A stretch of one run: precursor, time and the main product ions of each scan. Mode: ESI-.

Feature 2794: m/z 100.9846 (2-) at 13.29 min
strong (>30%): 56.9947 60.9920
medium (5-30%): 54.1316 54.2935 56.4639 58.9407 70.6947 70.6994 70.8650 73.7324 96.2326 107.8855 118.9851
weak (<5%): 70.6390

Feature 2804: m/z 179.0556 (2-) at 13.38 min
strong (>30%): 87.0077 161.0449 179.0557
medium (5-30%): 59.0127 71.0128 85.0284 99.0078 117.0183 125.0235 141.0184 159.0300
weak (<5%): 97.0283 101.0234 177.0400

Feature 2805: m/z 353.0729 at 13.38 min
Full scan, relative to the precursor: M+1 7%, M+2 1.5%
strong (>30%): 111.0079 353.0733
medium (5-30%): 173.0087
weak (<5%): 57.0335 67.0178 87.0078 300.3748

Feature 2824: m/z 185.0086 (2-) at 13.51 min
strong (>30%): 69.0335
weak (<5%): 139.0023

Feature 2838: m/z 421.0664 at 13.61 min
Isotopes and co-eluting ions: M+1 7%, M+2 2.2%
strong (>30%): 421.0669
medium (5-30%): 96.9591
weak (<5%): 59.0128 71.0127 79.9563 80.9643 85.0282 95.9509 101.0231 152.9856 241.0032 300.3230 361.0450

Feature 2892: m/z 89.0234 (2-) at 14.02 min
strong (>30%): 89.0234
weak (<5%): 58.9362 67.4774 71.0128 73.3408 76.5318 76.5365 76.5632 79.9744 80.0082 83.6856 87.0078 91.8495 107.8783

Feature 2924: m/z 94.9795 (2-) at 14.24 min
strong (>30%): 76.9690 94.9797

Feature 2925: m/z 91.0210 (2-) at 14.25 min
strong (>30%): 74.9897 93.0004
medium (5-30%): 59.9663 91.0212
weak (<5%): 75.9611

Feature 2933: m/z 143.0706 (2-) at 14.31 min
strong (>30%): 143.0707
weak (<5%): 73.7765 76.7270 76.8181 76.9638 76.9892 77.9366 80.4411 89.2133 92.2512 97.0648 125.0600 133.2757 155.4465

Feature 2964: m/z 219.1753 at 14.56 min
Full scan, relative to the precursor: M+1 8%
strong (>30%): 219.1755
weak (<5%): 51.0005 58.9353 62.0778 74.0988 84.0110 88.1197 96.9087 107.0707 201.0401

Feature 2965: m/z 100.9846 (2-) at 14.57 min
strong (>30%): 56.9947 60.9921
medium (5-30%): 70.5925 70.5964 73.6153 73.6313 73.6546 76.8490 76.8661 76.9277 83.9827 84.0807 84.1502
weak (<5%): 83.9908

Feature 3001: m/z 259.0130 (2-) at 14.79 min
strong (>30%): 259.0134
medium (5-30%): 96.9591
weak (<5%): 59.0125 71.0124 85.0283 87.0078 99.0073

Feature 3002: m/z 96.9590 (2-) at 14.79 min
strong (>30%): 96.9592
medium (5-30%): 78.9580 79.9563
weak (<5%): 76.9686 78.9657

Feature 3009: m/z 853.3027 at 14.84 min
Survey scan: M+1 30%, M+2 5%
strong (>30%): 59.0128 71.0128 89.0234 101.0235 113.0237 161.0450 179.0558 364.1261 365.1286 691.2493
medium (5-30%): 73.0285 87.0078 180.0592 853.3032

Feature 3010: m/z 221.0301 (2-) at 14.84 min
strong (>30%): 129.0185
medium (5-30%): 71.0128 133.0135 141.0186 159.0294 203.0186
weak (<5%): 57.0332 72.9917 89.0230 221.0295

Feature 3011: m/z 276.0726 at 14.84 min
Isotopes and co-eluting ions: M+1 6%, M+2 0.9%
strong (>30%): 128.0345 129.0185 146.0452 258.0622 276.0728
medium (5-30%): 78.9578 85.0281 101.0233 102.0551 147.0290 196.0611
weak (<5%): 82.0284 214.0704

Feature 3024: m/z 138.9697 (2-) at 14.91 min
strong (>30%): 79.9564 94.9799 138.9700
weak (<5%): 133.4203

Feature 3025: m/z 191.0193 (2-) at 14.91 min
strong (>30%): 111.0078
medium (5-30%): 85.0285 87.0077 129.0184 191.0195
weak (<5%): 57.0335 173.0084

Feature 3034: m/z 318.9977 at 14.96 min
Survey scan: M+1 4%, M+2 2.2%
strong (>30%): 96.9591
medium (5-30%): 221.0304
weak (<5%): 79.9563 129.0182 318.9967

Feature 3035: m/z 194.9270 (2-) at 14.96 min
strong (>30%): 96.9592
weak (<5%): 194.9273

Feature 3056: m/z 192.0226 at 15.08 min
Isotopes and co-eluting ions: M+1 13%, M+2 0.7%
strong (>30%): 112.0112 192.0229
medium (5-30%): 85.0285 86.0319 87.0077 88.0111 111.0078 130.0219
weak (<5%): 174.0117

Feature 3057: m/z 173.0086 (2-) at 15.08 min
strong (>30%): 85.0285 111.0079 129.0185
weak (<5%): 173.0085

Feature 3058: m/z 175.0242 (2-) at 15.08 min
strong (>30%): 157.0136
medium (5-30%): 69.0335 87.0441 113.0236 131.0340 175.0244

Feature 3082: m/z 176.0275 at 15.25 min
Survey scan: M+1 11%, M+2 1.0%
strong (>30%): 158.0171
medium (5-30%): 69.0335 70.0368 87.0441 88.0475 114.0270 132.0376 176.0278

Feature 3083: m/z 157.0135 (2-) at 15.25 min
strong (>30%): 69.0335 157.0136
medium (5-30%): 71.0128 90.9704 113.0235
weak (<5%): 85.0285

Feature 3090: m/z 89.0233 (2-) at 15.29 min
strong (>30%): 89.0235
weak (<5%): 59.0125 70.9537 71.0126 73.8570 77.9365 87.0074 101.6399 107.8713

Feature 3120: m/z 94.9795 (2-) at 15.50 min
strong (>30%): 76.9690 94.9796

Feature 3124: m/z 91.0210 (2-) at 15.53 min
strong (>30%): 74.9897 93.0004
medium (5-30%): 59.9662 91.0210
weak (<5%): 75.9612

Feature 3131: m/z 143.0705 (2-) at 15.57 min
strong (>30%): 143.0707
weak (<5%): 70.6961 76.9485 77.0723 77.9425 84.2650 95.0492 97.0650 125.0600 133.4161 140.1131 141.0550 155.6095

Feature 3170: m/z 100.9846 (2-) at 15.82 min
strong (>30%): 56.9947 60.9921
medium (5-30%): 70.5839 76.9014 76.9211 86.3611 87.9773 88.0195 96.2259 107.8824
weak (<5%): 52.1630 58.9365 77.0442 84.3599

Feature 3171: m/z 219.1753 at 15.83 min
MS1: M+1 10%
strong (>30%): 219.1756
weak (<5%): 73.9529 76.9774 77.9470 109.9815 159.0722 210.9943

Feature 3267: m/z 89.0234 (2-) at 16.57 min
strong (>30%): 89.0234
weak (<5%): 53.5205 54.1224 64.4053 64.4093 70.4254 70.5051 70.6914 71.0123 77.1915 77.9347 83.8772 87.0073 107.8691

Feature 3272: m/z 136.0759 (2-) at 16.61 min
strong (>30%): 106.0415 136.0760
weak (<5%): 58.9346 73.3923 76.6521 77.9415 80.0489 80.0539 87.6720 91.8890 96.4250 96.4453 108.0206 133.2635

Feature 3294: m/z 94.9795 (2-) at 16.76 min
strong (>30%): 76.9690 94.9796

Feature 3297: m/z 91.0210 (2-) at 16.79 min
strong (>30%): 74.9898 93.0004
medium (5-30%): 59.9662 91.0212
weak (<5%): 75.9614

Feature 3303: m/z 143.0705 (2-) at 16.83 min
strong (>30%): 143.0707
weak (<5%): 70.6467 70.7162 76.9976 77.0035 77.0564 80.4602 80.5223 86.3614 88.5615 96.7415 97.0649 125.0597 155.5452

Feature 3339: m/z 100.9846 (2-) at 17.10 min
strong (>30%): 56.9947 60.9920
weak (<5%): 70.3982 70.4662 73.2986 76.6255 79.9503 83.7510 83.8604 87.7360 96.2305 105.9523 107.8824 107.8897

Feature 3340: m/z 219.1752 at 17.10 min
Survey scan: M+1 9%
strong (>30%): 219.1756
weak (<5%): 58.9361 76.8733 76.8782 76.8827 76.9027 76.9089 84.0247 84.0298 84.0528 87.9743 87.9800 106.9497 107.0215

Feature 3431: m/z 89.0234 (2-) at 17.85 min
strong (>30%): 89.0235
weak (<5%): 64.4164 64.8344 70.2556 70.4360 70.5468 71.0125 73.5884 76.5336 76.6916 77.9437 83.8192 83.8242 87.0075

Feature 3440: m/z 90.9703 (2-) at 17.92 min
strong (>30%): 74.9898 93.0004
medium (5-30%): 59.9662 90.9704
weak (<5%): 59.0125 75.9612

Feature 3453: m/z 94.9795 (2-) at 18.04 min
strong (>30%): 76.9690 94.9797

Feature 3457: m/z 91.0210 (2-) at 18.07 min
strong (>30%): 74.9898 93.0004
medium (5-30%): 59.9662 75.9611 91.0211
weak (<5%): 59.0126

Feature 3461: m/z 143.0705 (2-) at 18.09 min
strong (>30%): 143.0707
weak (<5%): 64.4171 66.3522 70.6981 70.9363 77.9444 86.2584 95.0486 97.0645 121.7863 125.0592 133.2626 141.0545 155.4286

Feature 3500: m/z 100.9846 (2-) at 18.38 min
strong (>30%): 56.9947 60.9920
medium (5-30%): 86.3708
weak (<5%): 54.1306 73.5045 73.8080 76.8144 77.0513 77.0560 80.3790 84.1078 96.0347 97.0420 107.8883

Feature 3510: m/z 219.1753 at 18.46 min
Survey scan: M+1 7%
strong (>30%): 219.1756
weak (<5%): 58.9399

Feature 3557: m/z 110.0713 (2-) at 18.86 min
strong (>30%): 80.0370 110.0715
medium (5-30%): 81.0449
weak (<5%): 54.1253 58.2263 64.4150 64.8674 67.4939 76.6061 76.6398 83.6926 86.3631 87.8455 96.2230

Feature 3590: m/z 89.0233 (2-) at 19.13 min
strong (>30%): 89.0234
weak (<5%): 54.1263 64.4157 71.0124 77.7579 79.8122 80.0220 83.4766 87.0072 107.8753

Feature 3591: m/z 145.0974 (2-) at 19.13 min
strong (>30%): 145.0975
weak (<5%): 70.7899 76.8791 77.9468 80.3572 80.4107 80.6169 84.0225 84.0524 101.8033 107.8876 133.2780 133.2889 155.4551

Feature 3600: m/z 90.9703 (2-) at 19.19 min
strong (>30%): 74.9898 93.0004
medium (5-30%): 59.9662 90.9704
weak (<5%): 75.9613

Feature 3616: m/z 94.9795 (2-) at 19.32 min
strong (>30%): 76.9690 94.9796

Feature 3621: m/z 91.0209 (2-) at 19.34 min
strong (>30%): 74.9897 93.0003
medium (5-30%): 59.9662 91.0211
weak (<5%): 59.0125 75.9611

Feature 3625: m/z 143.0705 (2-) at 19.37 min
strong (>30%): 143.0707
weak (<5%): 70.4753 76.7286 76.7333 76.7391 77.9493 96.2335 97.0647 107.8873 121.7939 125.0599 133.2155 133.2274 155.3826

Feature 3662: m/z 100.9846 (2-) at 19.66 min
strong (>30%): 56.9947 60.9920
medium (5-30%): 70.6930 70.6970 76.9776 76.9823
weak (<5%): 65.1515 67.8138 70.6699 73.7352 76.9466 80.4111 80.4391 84.1040

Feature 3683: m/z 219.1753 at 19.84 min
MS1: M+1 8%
strong (>30%): 219.1756
weak (<5%): 58.9372 83.8855 107.8786 133.0651

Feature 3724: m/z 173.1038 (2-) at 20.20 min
strong (>30%): 131.0818
medium (5-30%): 156.0772 173.1040

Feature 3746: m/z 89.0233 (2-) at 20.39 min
strong (>30%): 89.0234
weak (<5%): 59.0126 65.1640 70.6396 70.6504 70.6999 71.0130 73.6824 73.7558 80.3750 84.0710 86.3657 87.0076 96.8227

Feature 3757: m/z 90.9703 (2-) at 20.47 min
strong (>30%): 74.9898 93.0004
medium (5-30%): 59.9663 90.9704
weak (<5%): 59.0125 75.9614

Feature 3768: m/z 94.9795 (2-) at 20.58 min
strong (>30%): 76.9690 94.9796

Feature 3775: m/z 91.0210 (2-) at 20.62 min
strong (>30%): 74.9898 93.0004
medium (5-30%): 59.9662 91.0211
weak (<5%): 75.9613

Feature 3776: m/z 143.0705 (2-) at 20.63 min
strong (>30%): 143.0707
weak (<5%): 70.7006 73.8720 77.0135 77.0477 77.1217 77.1501 97.0644 107.8866 125.0591 133.2944 133.3044 155.4725 155.4855

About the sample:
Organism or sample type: Homo sapiens
Instrument: Thermo Q Exactive HF hybrid Orbitrap
Study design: Global polar stool metabolomics in children at high risk of peanut allergy, comparing those who developed peanut allergy with those who stayed tolerant. Stool was sampled in infancy and again in mid-childhood from the same children.
Material: feces
Clinical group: peanut allergic
Time: infancy
Run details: allergic infant: Allergic infant; chromatography: HILIC; SeQuant ZIC-pHILIC (150 x 2.1 mm,5um)
Study: Stool global metabolite levels in peanut allergy (Part 2)
